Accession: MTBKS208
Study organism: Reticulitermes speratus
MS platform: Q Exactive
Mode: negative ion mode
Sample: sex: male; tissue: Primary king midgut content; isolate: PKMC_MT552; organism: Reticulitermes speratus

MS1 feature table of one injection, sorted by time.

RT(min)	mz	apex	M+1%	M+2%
31.41	443.865	1.8e4	-	-
31.44	745.503	3.2e4	-	-
31.44	526.847	1.6e4	-	-
31.47	336.859	1.8e4	-	-
31.50	520.777	1.7e4	-	-
31.50	281.854	1.5e4	-	-
31.50	421.842	1.5e4	-	-
31.52	707.487	2.6e4	-	-
31.52	343.045	1.7e4	-	-
31.55	437.990	1.5e4	-	-
31.62	847.534	3.9e4	55	-
31.62	712.492	2.9e4	-	-
31.69	883.536	2.1e4	-	-
31.74	632.393	2.3e4	-	-
31.74	727.502	1.8e4	-	-
31.77	641.502	4.3e4	39	-
31.77	859.534	1.7e4	-	-
31.77	784.514	1.6e4	-	-
31.81	648.388	2.3e4	-	-
31.81	232.931	2.1e4	-	-
31.81	858.512	1.6e4	-	-
31.84	448.831	1.4e4	-	-
31.84	455.355	1.4e4	-	-
31.87	451.340	2.3e4	-	-
31.87	630.802	1.6e4	-	-
31.90	782.534	3.3e4	-	-
31.93	309.858	2.0e4	-	-
31.93	411.953	1.7e4	-	-
31.96	562.814	2.2e4	-	-
31.96	300.902	2.1e4	-	-
31.96	815.555	1.6e4	-	-
31.96	614.828	1.5e4	-	-
31.99	659.350	2.5e4	-	-
31.99	878.577	2.2e4	-	-
31.99	337.862	2.2e4	-	-
32.02	764.509	1.8e4	-	-
32.02	420.986	1.7e4	-	-
32.02	750.531	1.7e4	-	-
32.05	442.883	2.0e4	-	-
32.08	601.308	4.2e4	-	-
32.08	835.535	3.7e4	-	-
32.11	885.550	3.0e4	-	-
32.11	257.993	1.7e4	-	-
32.18	476.831	1.9e4	-	-
32.24	500.784	2.3e4	-	-
32.24	348.870	1.9e4	-	-
32.24	484.870	1.6e4	-	-
32.27	689.524	3.2e4	35	-
32.27	359.871	2.0e4	-	-
32.29	295.044	1.7e4	-	-
32.29	473.853	1.4e4	-	-
32.32	556.797	1.7e4	-	-
32.32	463.897	1.5e4	-	-
32.32	514.821	1.5e4	-	-
32.35	411.882	1.4e4	-	-
32.38	502.859	1.9e4	-	-
32.42	648.388	3.6e4	39	-
32.42	566.773	1.5e4	-	-
32.42	278.903	1.5e4	-	-
32.42	844.533	1.5e4	-	-
32.45	554.479	3.0e4	-	-
32.48	356.922	2.2e4	-	-
32.48	494.341	1.5e4	-	-
32.54	773.478	1.5e4	-	-
32.54	495.844	1.5e4	-	-
32.56	532.925	1.6e4	-	-
32.58	248.888	1.5e4	-	-
32.58	385.895	1.5e4	-	-
32.61	296.882	2.2e4	-	-
32.64	257.960	1.5e4	-	-
32.64	308.961	1.4e4	-	-
32.67	711.506	2.9e4	47	-
32.67	459.839	2.7e4	-	-
32.67	604.471	2.6e4	-	-
32.67	689.524	1.5e4	-	-
32.70	727.480	2.0e4	-	-
32.73	363.891	1.4e4	-	-
32.76	870.548	4.5e4	-	-
32.76	744.564	2.8e4	-	-
32.76	404.847	1.9e4	-	-
32.76	480.990	1.8e4	-	-
32.76	698.911	1.7e4	-	-
32.80	558.796	2.9e4	-	-
32.80	548.161	2.8e4	-	-
32.80	764.545	2.6e4	-	-
32.80	501.179	2.4e4	-	-
32.80	438.918	2.2e4	-	-
32.80	596.489	1.8e4	-	-
32.83	490.242	4.1e4	-	-
32.83	652.313	4.1e4	-	-
32.83	225.960	3.9e4	-	-
32.83	366.905	3.6e4	-	-
32.83	506.212	3.4e4	-	-
32.83	505.295	3.2e4	-	-
32.83	416.846	2.9e4	-	-
32.83	660.709	2.7e4	-	-
32.83	550.798	2.4e4	-	-
32.83	425.842	2.2e4	-	-
32.83	309.856	2.1e4	-	-
32.83	562.244	2.1e4	-	-
32.83	487.304	1.9e4	-	-
32.83	400.909	1.8e4	-	-
32.83	470.199	1.8e4	-	-
32.83	572.790	1.6e4	-	-
32.83	289.938	1.6e4	-	-
32.83	534.806	1.5e4	-	-
32.83	459.805	1.4e4	-	-
32.87	325.906	3.2e4	-	-
32.87	344.877	3.0e4	-	-
32.87	396.891	2.7e4	-	-
32.87	341.880	2.4e4	-	-
32.87	335.862	2.3e4	-	-
32.87	623.359	1.8e4	-	-
32.87	306.919	1.8e4	-	-
32.87	407.826	1.8e4	-	-
32.87	336.880	1.6e4	-	-
32.87	537.346	1.5e4	-	-
32.91	761.581	3.7e4	-	-
32.91	886.521	3.0e4	-	-
32.91	642.284	2.6e4	-	-
32.91	296.998	2.3e4	-	-
32.91	427.234	2.1e4	-	-
32.91	550.158	2.0e4	-	-
32.91	488.809	2.0e4	-	-
32.91	455.240	1.9e4	-	-
32.91	610.266	1.8e4	-	-
32.91	491.341	1.4e4	-	-
32.94	309.861	2.3e4	-	-
32.94	871.552	2.1e4	-	-
32.94	585.820	1.9e4	-	-
32.94	369.870	1.6e4	-	-
32.94	346.924	1.5e4	-	-
32.94	492.856	1.5e4	-	-
32.98	521.809	2.0e4	-	-
32.98	308.907	1.9e4	-	-
32.98	555.798	1.7e4	-	-
32.98	586.820	1.5e4	-	-
33.01	412.865	4.1e4	-	-
33.01	792.528	1.9e4	-	-
33.04	437.847	2.9e4	-	-
33.04	747.518	2.9e4	-	-
33.04	391.852	2.6e4	-	-
33.04	420.986	1.6e4	-	-
33.04	476.831	1.6e4	-	-
33.07	849.550	3.4e4	-	-
33.11	659.351	2.2e4	-	-
33.11	331.933	1.6e4	-	-
33.11	448.831	1.5e4	-	-
33.14	945.511	4.3e4	-	-
33.14	416.883	2.2e4	-	-
33.14	230.986	1.8e4	-	-
33.17	475.812	2.2e4	-	-
33.17	520.777	1.6e4	-	-
33.17	485.840	1.5e4	-	-
33.20	852.576	4.1e4	60	-
33.23	484.870	1.7e4	-	-
33.23	243.947	1.6e4	-	-
33.26	348.870	1.5e4	-	-
33.26	740.522	1.5e4	-	-
33.29	588.476	1.8e4	-	-
33.32	880.592	2.4e4	-	-
33.32	376.923	1.6e4	-	-
33.36	598.505	3.9e4	-	-
33.36	854.496	2.3e4	-	-
33.36	438.918	1.9e4	-	-
33.39	980.525	3.4e4	-	-
33.39	964.551	1.7e4	-	-
33.42	369.860	2.7e4	-	-
33.42	738.508	2.5e4	-	-
33.42	429.219	2.3e4	-	-
33.50	646.537	2.1e4	-	-
33.53	359.870	1.8e4	-	-
33.59	645.534	4.4e4	-	-
33.59	590.491	3.9e4	43	-
33.59	849.550	2.1e4	-	-
33.59	798.469	1.9e4	-	-
33.66	782.495	3.6e4	-	-
33.66	406.847	1.5e4	-	-
33.69	309.861	1.8e4	-	-
33.71	770.534	4.3e4	-	-
33.71	439.816	1.8e4	-	-
33.71	557.833	1.7e4	-	-
33.71	277.877	1.5e4	-	-
33.74	773.581	3.7e4	48	-
33.74	588.476	2.7e4	-	-
33.74	264.874	1.8e4	-	-
33.74	689.551	1.5e4	-	-
33.74	755.533	1.5e4	-	-
33.74	426.908	1.4e4	-	-
33.78	447.923	1.9e4	-	-
33.78	452.849	1.6e4	-	-
33.81	650.404	2.2e4	-	-
33.81	634.409	2.0e4	-	-
33.90	334.865	1.6e4	-	-
33.90	343.894	1.6e4	-	-
33.93	798.482	3.4e4	-	-
33.93	310.858	2.6e4	-	-
33.93	954.441	2.2e4	-	-
33.93	814.457	2.1e4	-	-
33.93	281.854	2.0e4	-	-
